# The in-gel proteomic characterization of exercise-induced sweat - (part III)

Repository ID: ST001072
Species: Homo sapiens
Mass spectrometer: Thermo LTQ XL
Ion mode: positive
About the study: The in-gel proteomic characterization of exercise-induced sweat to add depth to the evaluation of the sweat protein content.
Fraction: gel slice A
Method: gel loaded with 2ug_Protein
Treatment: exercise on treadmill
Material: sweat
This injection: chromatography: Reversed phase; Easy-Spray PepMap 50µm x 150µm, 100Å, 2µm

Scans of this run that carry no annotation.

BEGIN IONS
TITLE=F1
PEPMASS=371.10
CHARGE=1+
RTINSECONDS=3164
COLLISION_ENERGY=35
129.03 31
146.84 45
257.13 36
258.97 38
276.95 62
282.10 35
282.99 37
311.12 51
326.99 79
334.85 40
350.97 47
352.24 49
353.02 222
354.99 999
END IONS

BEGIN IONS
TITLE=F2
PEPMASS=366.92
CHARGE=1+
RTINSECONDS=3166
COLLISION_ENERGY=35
138.08 155
158.95 92
168.06 144
178.92 52
199.03 73
204.13 154
205.03 118
220.82 999
222.99 263
232.98 118
273.07 74
279.13 71
280.80 95
305.44 64
306.98 249
322.85 184
325.22 62
331.14 55
339.10 53
347.30 81
348.33 384
349.08 422
END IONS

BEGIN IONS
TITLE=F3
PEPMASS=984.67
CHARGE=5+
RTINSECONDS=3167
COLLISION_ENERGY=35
911.39 99
927.58 116
932.37 848
957.11 128
960.39 102
962.87 92
966.40 204
967.60 200
1013.37 222
1023.70 113
1050.80 91
1051.49 285
1076.55 144
1080.25 420
1081.13 88
1112.92 105
1113.62 115
1193.06 172
1204.98 108
1237.14 131
1242.47 693
1243.12 999
END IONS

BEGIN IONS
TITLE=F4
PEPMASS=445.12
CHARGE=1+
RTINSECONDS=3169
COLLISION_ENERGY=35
331.20 47
341.08 208
351.25 31
389.19 44
403.90 32
409.01 274
424.89 57
426.47 114
427.16 354
429.01 999
444.97 58
END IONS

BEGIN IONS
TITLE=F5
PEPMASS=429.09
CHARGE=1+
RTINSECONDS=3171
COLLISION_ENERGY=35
319.02 56
341.07 999
358.65 104
410.24 38
411.03 59
END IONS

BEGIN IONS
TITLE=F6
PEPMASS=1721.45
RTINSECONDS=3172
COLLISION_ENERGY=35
1260.32 864
1345.20 999
END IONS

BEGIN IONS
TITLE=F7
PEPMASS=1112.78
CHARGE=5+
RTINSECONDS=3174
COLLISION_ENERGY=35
932.62 412
952.14 573
958.78 528
993.84 446
998.33 450
1045.83 601
1053.53 999
1075.91 566
1173.41 696
1201.60 966
1224.70 961
1225.65 536
1249.90 509
1253.84 657
1277.85 579
1282.60 765
1284.15 406
1321.90 393
1335.53 632
1343.51 466
1438.61 651
1481.01 539
END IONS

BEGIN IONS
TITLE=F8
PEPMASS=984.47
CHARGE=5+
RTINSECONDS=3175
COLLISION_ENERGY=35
840.93 73
911.75 69
927.48 123
928.38 117
932.47 421
965.86 62
1007.88 67
1013.56 160
1051.20 66
1051.84 99
1080.28 186
1113.29 148
1125.42 80
1176.84 68
1177.55 68
1193.79 129
1197.07 65
1199.49 65
1210.72 62
1236.80 100
1242.74 999
1243.62 112
END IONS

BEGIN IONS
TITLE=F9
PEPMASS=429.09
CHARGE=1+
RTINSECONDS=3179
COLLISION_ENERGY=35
319.04 65
341.07 999
358.25 67
358.86 65
410.34 48
411.14 82
END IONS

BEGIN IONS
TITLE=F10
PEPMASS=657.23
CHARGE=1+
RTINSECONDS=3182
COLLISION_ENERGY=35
204.08 170
274.23 123
292.11 329
366.14 999
414.89 76
510.80 78
513.07 75
521.05 144
524.89 76
543.02 256
593.39 132
597.67 173
598.39 118
610.94 307
614.66 119
620.51 123
621.31 105
637.08 168
638.10 281
639.07 601
639.83 103
648.30 142
END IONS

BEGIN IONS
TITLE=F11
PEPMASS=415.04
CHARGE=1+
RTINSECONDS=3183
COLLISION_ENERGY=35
321.03 80
327.01 999
344.23 52
344.86 68
379.12 35
396.33 100
397.16 133
399.19 41
END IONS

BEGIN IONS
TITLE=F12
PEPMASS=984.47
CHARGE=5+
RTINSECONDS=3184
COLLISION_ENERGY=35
841.24 121
911.47 224
927.99 99
932.42 999
967.76 236
968.48 165
1013.46 224
1014.19 123
1051.37 120
1074.38 95
1080.10 267
1080.84 218
1083.51 126
1107.88 95
1175.78 95
1193.44 154
1194.60 101
1197.48 127
1237.67 173
1242.53 742
1243.38 641
1276.76 90
END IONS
